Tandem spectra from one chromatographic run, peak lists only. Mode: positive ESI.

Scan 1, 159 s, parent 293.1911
strong (>30%): 202.1087 145.0491 102.0916 123.1158
medium (5-30%): 99.0438 128.1062 101.0219 98.9415 94.0792 203.1389 126.0590 195.0224 162.0733 163.0768

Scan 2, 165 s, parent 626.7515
strong (>30%): 624.0341 623.0330 231.0994 268.0929
medium (5-30%): 238.0889 147.1155 286.1023 625.0263 136.0743 310.1861 439.2209 240.0962 328.1194 479.9812

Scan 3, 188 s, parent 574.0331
strong (>30%): 156.0773 110.0707 129.1035 240.1347
medium (5-30%): 371.2184 201.0995 183.1461 538.3026 328.1149 393.2449 468.2867 173.1272 185.0918 308.2215

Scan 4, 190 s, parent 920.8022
strong (>30%): 677.9672 211.1390 115.1060 375.0207 790.0344 453.7957 707.1740 215.1395 107.9690 235.0935 322.1641 668.3041 316.3640 683.7644

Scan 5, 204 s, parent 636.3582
strong (>30%): 420.2296 110.0709 208.1078 183.1484 588.3452 205.1165 86.0972 294.1788 181.1013 334.1785 322.1726 379.1725 448.2324
medium (5-30%): 363.2093

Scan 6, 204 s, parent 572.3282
strong (>30%): 183.1498 110.0700 211.1446 365.2011 308.1848 282.1822 252.1101
medium (5-30%): 519.2619 205.1179 365.7062 448.2261 379.1729 414.2324 379.2334

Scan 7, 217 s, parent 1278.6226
strong (>30%): 1278.6244
medium (5-30%): 286.1769 858.8897 204.0847 858.3806 183.1502 1272.6213 1159.9264 211.1451 859.4094 859.8993 189.1213 1273.3076 1183.2513

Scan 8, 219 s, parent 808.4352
strong (>30%): 205.1177 230.1118 136.0768 169.1331 476.2445 110.0720 691.3482 519.2640 252.1086 413.7247 282.1839 195.0834 729.3982 119.0822

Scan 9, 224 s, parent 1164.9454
strong (>30%): 204.0882 366.1381 168.0654 138.0548 186.0760 274.0907
medium (5-30%): 139.0617 126.0576 1005.4387 175.0709 97.0269 672.3412 884.8268 512.1978

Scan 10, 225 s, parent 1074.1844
strong (>30%): 286.1766 183.1489
medium (5-30%): 211.1443 287.1814 138.0562 189.1229 204.0888 385.2429 244.0910 126.0522 86.0978 897.0609 197.1302
weak (<5%): 288.1853

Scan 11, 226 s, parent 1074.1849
strong (>30%): 286.1756 204.0890 186.0779 138.0555 159.0913 211.1427 197.1334 274.0923 287.1815
medium (5-30%): 366.1417 171.0826 215.0548 385.2433 138.0998

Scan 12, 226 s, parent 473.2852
strong (>30%): 102.0913
medium (5-30%): 473.2848 123.1195 257.0735 103.0908 107.0600 98.9769 83.0508 83.9335 319.0673 340.9622 125.0984 362.0124 184.1706

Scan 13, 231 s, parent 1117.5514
strong (>30%): 286.1756
medium (5-30%): 211.1465 287.1805 138.0561 183.1494 1117.5469 974.9673 189.1227 385.2408 859.3796 859.8834 915.9175 204.0870 686.4093

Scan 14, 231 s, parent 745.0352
strong (>30%): 286.1729 183.1486 211.1453
medium (5-30%): 287.1808 242.0806 260.0853 189.1215 175.0709 185.0548 197.1266 319.1387 346.1281 728.3893 157.0912

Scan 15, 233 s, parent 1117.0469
strong (>30%): 333.0618 204.0852
medium (5-30%): 286.1741 334.0669 311.0785 824.0480 144.0685 366.1389 183.1432 138.0531 130.0676 298.1306 168.0647 749.8091

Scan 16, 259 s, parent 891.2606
strong (>30%): 185.1313 298.2143 456.2808 183.1509 110.0716 157.1350 230.1139 136.0768 280.1651 298.1750 205.1185 572.8348 448.2302 243.1097

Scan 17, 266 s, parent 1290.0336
strong (>30%): 204.0865 138.0542 168.0662 366.1384 186.0764
medium (5-30%): 126.0523 512.1932 274.0915 188.0678 293.1153 98.0609 367.1455 167.0357 1034.7764

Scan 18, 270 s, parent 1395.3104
strong (>30%): 138.0553 204.0880 366.1384 120.0810 136.0753 168.0657 129.1020
medium (5-30%): 186.0736 130.0637 86.0951 171.1121 274.0869 367.1411 1298.1111

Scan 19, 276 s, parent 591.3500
strong (>30%): 278.1913
medium (5-30%): 233.1312 279.1962 234.1368 105.0845 155.0897
weak (<5%): 385.9084 233.1721 91.0537 279.2277 399.1804 369.1583 203.0823 205.1027

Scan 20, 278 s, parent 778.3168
strong (>30%): 129.1012 120.0809 159.0926
medium (5-30%): 110.0711 114.0923 86.0970 257.1169 215.1383 187.1484 84.0445 199.1763 289.1219 187.0698 239.1087

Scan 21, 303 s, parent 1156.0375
strong (>30%): 226.1192 183.1478 211.1430 120.0811 436.2516
medium (5-30%): 198.1236 115.0886 257.1238 168.0665 310.2085 226.1536 282.1836 410.2384 428.2457

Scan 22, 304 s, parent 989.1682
strong (>30%): 226.1184 183.1497 323.1670 115.0868 524.3196 120.0806 663.4128 245.1340 410.2372 511.2894 110.0697
medium (5-30%): 470.2738 862.4713 578.2849

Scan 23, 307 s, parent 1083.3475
strong (>30%): 226.1187 183.1503 197.1288 436.2541 211.1450 169.1333 115.0843 101.0688 86.0960
medium (5-30%): 426.2363 136.0767 309.1526 511.2805 110.0740

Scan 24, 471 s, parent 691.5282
strong (>30%): 691.5295
medium (5-30%): 141.0307 379.2666 348.7886 363.2835 363.2507 440.0131 633.2336 76.0388 357.2852 223.8893 305.2416 550.0206 123.0772

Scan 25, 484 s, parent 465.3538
strong (>30%): 465.3548
medium (5-30%): 171.1376 353.2279 184.8905
weak (<5%): 325.2068 223.0663 352.9480 143.1064 280.2393 341.2236 163.0644 148.9626 186.1429 383.3083

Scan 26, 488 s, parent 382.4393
strong (>30%): 382.4396
medium (5-30%): 214.2542 202.8390 94.0735 186.2243 372.1322 109.1020 135.1128 123.1170 184.0723 155.9574 200.8508 97.0642 233.0594

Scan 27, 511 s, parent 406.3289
strong (>30%): 360.3238
medium (5-30%): 406.3251 319.7465 361.3218 156.9993 269.2318 184.0829 153.0984 124.0806 88.0497 135.0014 184.8920 240.9267 265.2834

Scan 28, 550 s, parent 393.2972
strong (>30%): 149.0232
medium (5-30%): 393.2968 150.0299 133.1006 121.0286 116.9758 189.0080 235.9040 170.9992 175.0082 104.9014 169.1336 375.3338 184.8977

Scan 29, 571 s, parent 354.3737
strong (>30%): 354.3721 284.2949
medium (5-30%): 137.1362 85.1052 312.3819 144.1379 107.0849 285.3066 123.1126 148.0833 219.0617 230.1525 215.1078 100.0758

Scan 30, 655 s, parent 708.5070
strong (>30%): 551.3267 607.3896 663.4523 495.2659 664.4571 552.3320 496.2719 608.3942
medium (5-30%): 439.2016 383.1455 609.3956 553.3333 440.2050 497.2706

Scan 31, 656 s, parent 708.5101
strong (>30%): 607.3904 551.3290 495.2661 663.4542 608.3940 552.3320 664.4554
medium (5-30%): 496.2692 439.2046 609.3947 665.4575 553.3320 440.2079 497.2743

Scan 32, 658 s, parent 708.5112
strong (>30%): 607.3909 551.3280 495.2644 663.4521 608.3917 496.2695 664.4554
medium (5-30%): 552.3312 439.2050 665.4608 553.3331 609.3953 497.2711 440.2153

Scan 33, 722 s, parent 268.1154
strong (>30%): 101.0599
medium (5-30%): 87.0429 186.1110 98.9849 116.9733 109.0998 134.9966 172.0990 93.0735 253.1542 214.1755 227.1639 132.9832 198.0879

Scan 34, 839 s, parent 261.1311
strong (>30%): 261.1311
medium (5-30%): 164.1082 189.0896 115.9629 167.9898 183.0880 133.0635 164.0761 175.0680 106.0751 186.0559 105.0335 119.0832 163.1455

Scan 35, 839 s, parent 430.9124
strong (>30%): 365.1052 158.9642
medium (5-30%): 90.9759 366.1102 184.8892 107.9670 265.0630 295.0891 184.9785 197.0848 121.0632 211.1319 339.1664 269.0065

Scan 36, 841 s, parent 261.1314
strong (>30%): 261.1300 161.0958
medium (5-30%): 189.0913 148.0780 133.0648 147.0797 121.0628 105.0682 138.1060 206.1187 220.1687 164.1083 122.0616 121.9668

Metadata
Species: Homo sapiens
Acquired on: maXis
Method: RPLC positive mode, maXis impact HD
Material: breast milk
Dataset: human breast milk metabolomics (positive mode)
